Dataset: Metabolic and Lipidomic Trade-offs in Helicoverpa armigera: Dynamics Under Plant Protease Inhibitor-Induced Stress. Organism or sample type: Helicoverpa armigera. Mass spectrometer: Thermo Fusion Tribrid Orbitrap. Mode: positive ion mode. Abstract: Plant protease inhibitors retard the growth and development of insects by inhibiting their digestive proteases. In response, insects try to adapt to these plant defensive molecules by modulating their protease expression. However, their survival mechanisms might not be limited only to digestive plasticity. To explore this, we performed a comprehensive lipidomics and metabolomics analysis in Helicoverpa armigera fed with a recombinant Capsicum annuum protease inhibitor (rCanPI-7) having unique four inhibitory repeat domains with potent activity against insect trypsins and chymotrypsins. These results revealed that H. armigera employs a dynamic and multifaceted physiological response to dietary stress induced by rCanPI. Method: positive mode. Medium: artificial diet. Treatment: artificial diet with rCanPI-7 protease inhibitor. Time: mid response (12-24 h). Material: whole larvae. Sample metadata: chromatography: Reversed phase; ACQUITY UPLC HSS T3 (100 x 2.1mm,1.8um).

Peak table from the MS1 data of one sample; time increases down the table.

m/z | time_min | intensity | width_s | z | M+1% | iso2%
884.711 | 16.13 | 4.5e4 | 48 | - | - | -
742.539 | 16.13 | 4.3e4 | 35 | - | - | -
979.867 | 16.16 | 8.9e5 | 15 | 1 | 64 | -
338.342 | 16.16 | 6.1e5 | 150 | 1 | 23 | -
923.885 | 16.16 | 5.2e5 | 13 | 1 | 35 | 10
664.458 | 16.16 | 2.8e5 | 131 | 1 | 27 | -
927.838 | 16.16 | 1.4e5 | 11 | - | - | -
995.843 | 16.16 | 6.6e4 | 15 | 1 | 75 | -
845.743 | 16.16 | 5.4e4 | 33 | - | - | -
1005.883 | 16.19 | 3.3e5 | 13 | 1 | 66 | -
1026.944 | 16.19 | 2.9e5 | 17 | 1 | 93 | 34
1031.899 | 16.19 | 5.8e4 | 11 | - | - | -
1052.959 | 16.22 | 4.8e4 | 18 | - | - | -
918.885 | 16.25 | 1.4e5 | 9 | 1 | 57 | -
1066.978 | 16.25 | 4.8e4 | 13 | - | - | -
353.232 | 16.28 | 1.1e5 | 120 | - | - | -
1062.875 | 16.28 | 4.1e4 | 11 | - | - | -
744.555 | 16.28 | 4.1e4 | 59 | - | - | -
391.284 | 16.31 | 1.5e5 | 113 | - | - | -
939.906 | 16.31 | 6.9e4 | 15 | - | - | -
556.442 | 16.31 | 5.7e4 | 133 | - | - | -
989.991 | 16.31 | 5.6e4 | 13 | - | - | -
1019.898 | 16.34 | 6.3e5 | 18 | 1 | 72 | -
983.842 | 16.34 | 2.4e5 | 18 | 1 | 70 | 24
447.347 | 16.34 | 5.6e4 | 105 | - | - | -
1035.849 | 16.34 | 5.5e4 | 24 | 1 | 82 | -
1040.959 | 16.38 | 6.7e5 | 13 | 1 | 90 | -
1009.857 | 16.38 | 2.5e5 | 20 | 1 | 63 | -
1045.914 | 16.38 | 1.6e5 | 15 | 1 | 75 | -
1067.976 | 16.38 | 5.5e4 | 13 | - | - | -
548.504 | 16.38 | 4.9e4 | 105 | - | - | -
888.875 | 16.41 | 6.4e4 | 17 | 1 | 62 | -
419.316 | 16.41 | 4.3e4 | 90 | - | - | -
943.857 | 16.44 | 4.8e4 | 15 | - | - | -
336.326 | 16.44 | 4.3e4 | 102 | - | - | -
902.729 | 16.47 | 5.2e4 | 96 | - | - | -
981.883 | 16.50 | 4.5e5 | 17 | 1 | 65 | 23
1028.959 | 16.50 | 3.6e5 | 18 | 1 | 78 | -
1033.914 | 16.50 | 7.9e4 | 17 | 1 | 68 | -
1007.898 | 16.53 | 3.0e5 | 17 | 1 | 71 | -
